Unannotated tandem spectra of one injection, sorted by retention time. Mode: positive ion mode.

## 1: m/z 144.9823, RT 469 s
++++ (above 50% of base peak)	121.9650	144.9855
++ (4-15%)	122.9708	131.9585

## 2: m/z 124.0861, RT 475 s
++++ (above 50% of base peak)	124.0860
++ (4-15%)	124.0361

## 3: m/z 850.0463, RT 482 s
++++ (above 50% of base peak)	808.0005
+++ (15-50%)	226.9028	675.9894	809.0005	850.0395
++ (4-15%)	176.9303	242.8489	319.9401	342.9081	344.9017	347.9937	431.8658	457.9293	486.6718	489.2075	515.1342	807.8775	807.9142

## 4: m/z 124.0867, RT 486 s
++++ (above 50% of base peak)	124.0887
++ (4-15%)	123.0863	123.9618	124.0139	124.0367

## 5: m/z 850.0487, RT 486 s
++++ (above 50% of base peak)	808.0148
+++ (15-50%)	808.9340
++ (4-15%)	227.9189	233.1759	284.8420	325.1963	344.9429	432.9048	538.2491	543.9610	564.9514	620.2535	655.9991	676.0017	695.9977	713.8144	808.9860	812.7311

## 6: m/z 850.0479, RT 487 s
++++ (above 50% of base peak)	807.9980	809.0097	850.0378
+++ (15-50%)	245.9356	272.9603	339.9575	347.9843	353.8074	396.8734	451.9511	459.2167	541.9714	631.0192	633.9335	635.9701	675.9783	708.5277	807.8238

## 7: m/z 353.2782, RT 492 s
++++ (above 50% of base peak)	91.0497	222.0575	331.3020	351.1753	351.2297
+++ (15-50%)	145.1064	312.3120	332.2990

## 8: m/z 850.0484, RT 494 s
++++ (above 50% of base peak)	808.0037
+++ (15-50%)	850.0494
++ (4-15%)	225.9135	229.1257	235.0764	248.9195	299.9357	300.9283	319.9399	343.9439	391.9566	399.0966	410.9892	543.9456	563.9844	579.0748	602.4077	809.0097

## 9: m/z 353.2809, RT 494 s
++++ (above 50% of base peak)	179.0640	201.1662	215.1727	314.2972	351.1729
+++ (15-50%)	335.1394

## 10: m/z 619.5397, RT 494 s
++++ (above 50% of base peak)	331.9454	393.9711	475.9935	477.9885	558.0133	619.5356
+++ (15-50%)	190.9031	248.9592	248.9789	267.9320	349.9649	395.9569	405.7963	407.2805	413.9903	617.2411	617.4697	617.5128

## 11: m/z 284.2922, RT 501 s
++++ (above 50% of base peak)	284.2907
++ (4-15%)	82.9447	85.1054	117.0868	171.1270	228.0173	233.8829	243.1273	243.2089	262.8989

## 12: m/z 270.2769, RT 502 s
++++ (above 50% of base peak)	109.0650	130.1155	251.2000
+++ (15-50%)	139.0728

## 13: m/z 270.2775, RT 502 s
++++ (above 50% of base peak)	82.9475	112.1247	116.1495	189.1169	253.1225

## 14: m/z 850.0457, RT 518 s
++++ (above 50% of base peak)	808.0051
+++ (15-50%)	523.9521	656.0160	675.9604	775.8314	807.9106	808.9979
++ (4-15%)	118.9845	175.9906	190.8891	232.9314	245.8699	284.8242	366.8763	374.7870	451.2199	451.9627	563.9652

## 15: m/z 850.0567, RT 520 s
++++ (above 50% of base peak)	807.9984	850.0449
+++ (15-50%)	190.0694	225.9316	299.9199	486.9409	495.2643	523.9633	675.9835	695.9700	807.9344	809.0249	847.4808
++ (4-15%)	213.9156	245.9341	329.9373	544.9112	675.9042

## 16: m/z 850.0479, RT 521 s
++++ (above 50% of base peak)	807.9899
+++ (15-50%)	416.9370	675.9838	809.0005	850.0466
++ (4-15%)	109.0666	208.9155	236.9709	320.9131	339.9272	349.2448	373.0824	373.1234	446.1014	636.9547	675.8597	807.8204	846.7376

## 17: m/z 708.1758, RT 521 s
++++ (above 50% of base peak)	708.1803
+++ (15-50%)	361.0236	373.0981	375.0542	448.1245
++ (4-15%)	145.0808	166.9849	223.0674	225.0466	267.0143	283.0434	298.0841	300.0531	372.0416	431.0856	432.0933	467.9502	535.1946

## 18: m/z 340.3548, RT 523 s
++++ (above 50% of base peak)	88.0748	125.0605	225.0472	254.2319	257.2450	297.1178	338.3463
+++ (15-50%)	229.2330	231.9405

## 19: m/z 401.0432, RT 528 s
++++ (above 50% of base peak)	190.9012
+++ (15-50%)	121.1031	123.0451	173.0858	191.8997	197.0787	208.9263	233.1209	263.0226	265.0004	284.8201
++ (4-15%)	383.3133	396.3029	399.2596	399.3200

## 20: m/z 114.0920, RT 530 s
++++ (above 50% of base peak)	114.0919
++ (4-15%)	114.0347

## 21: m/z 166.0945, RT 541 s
++++ (above 50% of base peak)	166.0983
+++ (15-50%)	114.0284
++ (4-15%)	139.1239

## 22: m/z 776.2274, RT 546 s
++++ (above 50% of base peak)	299.0603	355.0677	371.1043
+++ (15-50%)	223.0654	225.0413	267.0047	268.0046	281.0491	297.0862	356.0754	359.0297	372.0952	373.0949	429.0829	445.1150	446.1216	447.1144	693.9873

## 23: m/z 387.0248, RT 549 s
++++ (above 50% of base peak)	100.0765	171.9181	190.8956	192.9079	286.0355	311.3129	328.3178	329.3264	385.1654	385.2708	385.4137
+++ (15-50%)	167.0568	188.9064	191.9120	197.0851	291.1854	355.0059	385.3924

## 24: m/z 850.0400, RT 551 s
++++ (above 50% of base peak)	808.0003
+++ (15-50%)	543.9644	808.9979	850.0441
++ (4-15%)	189.1109	194.0025	246.9177	247.9176	360.9345	431.9348	521.1593	563.9693	635.9600	675.9792	807.5466	807.8912	809.9938	846.5535

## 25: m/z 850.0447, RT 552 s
++++ (above 50% of base peak)	808.0192
+++ (15-50%)	203.1205	268.1222	297.0830	319.9283	339.9308	355.0634	356.0545	359.0188	371.0970	373.1026	511.0016	565.9470	655.9529	807.8484	809.0014	810.0045	850.0441

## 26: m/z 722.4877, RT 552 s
++++ (above 50% of base peak)	327.0863	439.1950	495.2474	495.2748	551.3310	663.4600	664.4546
+++ (15-50%)	264.9146	328.0897	329.0937	383.1405	384.1450	496.2563	607.3425	607.4011	665.4539	685.4402
++ (4-15%)	418.8212

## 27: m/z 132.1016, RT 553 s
++++ (above 50% of base peak)	86.0993	132.1038
++ (4-15%)	121.9650

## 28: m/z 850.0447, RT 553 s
++++ (above 50% of base peak)	808.0037
+++ (15-50%)	285.0076	297.0819	355.0433	355.0742	359.0242	371.0976	376.0927	809.0029	850.0350
++ (4-15%)	207.0283	223.0622	299.0582	341.0254	360.0234	373.0837	676.0157	807.8823

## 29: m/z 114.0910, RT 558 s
++++ (above 50% of base peak)	114.0903

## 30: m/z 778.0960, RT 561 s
++++ (above 50% of base peak)	693.9934	778.0980
+++ (15-50%)	97.0600	226.1212	240.1197	288.9632	297.9444	357.9418	373.1043	415.1920	449.9674	564.9808	663.4998	695.0247	736.0118	736.0587	737.0325	742.1218

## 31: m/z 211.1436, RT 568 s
++++ (above 50% of base peak)	211.1469
+++ (15-50%)	155.0684	194.2009
++ (4-15%)	138.8783	183.1416

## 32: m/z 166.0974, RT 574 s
++++ (above 50% of base peak)	166.0945
+++ (15-50%)	124.0855

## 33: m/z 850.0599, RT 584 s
++++ (above 50% of base peak)	807.9968
+++ (15-50%)	227.9262	359.0331	371.0997	850.0550
++ (4-15%)	243.9161	247.9311	299.0562	341.0077	356.0710	357.0656	432.9336	543.9648	790.3123	805.6013	806.9132	808.9889	815.4130

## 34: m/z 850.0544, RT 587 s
++++ (above 50% of base peak)	807.9911
+++ (15-50%)	284.9706	299.9275	357.0746	371.0954	440.0015	445.1213	675.9866	809.0135	850.0571
++ (4-15%)	111.1121	295.2895	361.0284	517.0355	563.9016	655.9667	743.1074	807.8492

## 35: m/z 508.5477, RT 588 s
++++ (above 50% of base peak)	508.5410
+++ (15-50%)	254.2458
++ (4-15%)	90.0636	154.0829	197.1365	203.0974	226.2079	256.2679	282.2732	284.2945	299.3013	317.0472	327.3127	447.3625	469.0102	505.3417	506.4413	506.4712

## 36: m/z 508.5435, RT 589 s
++++ (above 50% of base peak)	508.5434
++ (4-15%)	82.9709	85.0960	103.0214	119.9617	158.1223	197.0826	197.1240	225.2118	256.2425	256.2602	258.2854	265.1905	284.2880	506.5388
+ (below 4%)	235.1658	447.2328	506.3181

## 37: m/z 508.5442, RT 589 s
++++ (above 50% of base peak)	508.5398
++ (4-15%)	127.1478	177.0845	256.2587	265.1718	284.2502	381.2748	447.3997
+ (below 4%)	204.9548	211.1496	257.2358	257.2562	282.2736	283.2756	349.2307	419.2064	439.7330	505.9130

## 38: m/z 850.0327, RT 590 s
++++ (above 50% of base peak)	807.9937
+++ (15-50%)	149.0371	207.1037	239.0957	563.9737	564.1008	808.9966
++ (4-15%)	245.9339	258.1771	280.0350	297.0477	325.1635	411.8872	693.9727	752.3388	806.5472	807.9095	846.7888

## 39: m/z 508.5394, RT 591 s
++++ (above 50% of base peak)	508.5429
++ (4-15%)	82.9926	101.0581	154.0890	189.0927	190.8954	256.2653	284.2935	506.5152
+ (below 4%)	169.1246	183.2071	236.0936	257.2832	279.1743	339.2356	340.3415	367.0474	430.2312

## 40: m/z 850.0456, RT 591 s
++++ (above 50% of base peak)	807.9962
+++ (15-50%)	278.9583	583.9834	675.9753	807.8251	808.9978
++ (4-15%)	233.1793	236.9556	240.9218	245.9270	261.1539	299.0571	344.2275	411.9573	543.9666	584.9700	694.0050	810.0242

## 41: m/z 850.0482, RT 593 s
++++ (above 50% of base peak)	808.0013	850.0392
+++ (15-50%)	328.9625	331.2589	433.9398	635.9013	675.9781	808.9912	809.0292	809.9089
++ (4-15%)	103.0102	191.9959	235.1620	276.9603	420.0481	508.1096	509.3804	543.9398

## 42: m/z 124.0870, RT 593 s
++++ (above 50% of base peak)	124.0865
+ (below 4%)	83.0482

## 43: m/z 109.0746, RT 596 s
++++ (above 50% of base peak)	108.0800	109.0431	109.0781
+++ (15-50%)	109.0929

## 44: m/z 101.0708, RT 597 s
++++ (above 50% of base peak)	101.0710
+++ (15-50%)	101.0529

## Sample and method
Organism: Staphylococcus epidermidis
Mass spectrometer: maXis
Medium: Tryptic Soy Broth
Setting: healthy human skin isolate
Material: bacterial culture supernatant extract
Extract: methanol
Data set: Staphylococcus healthy skin isolates
Repository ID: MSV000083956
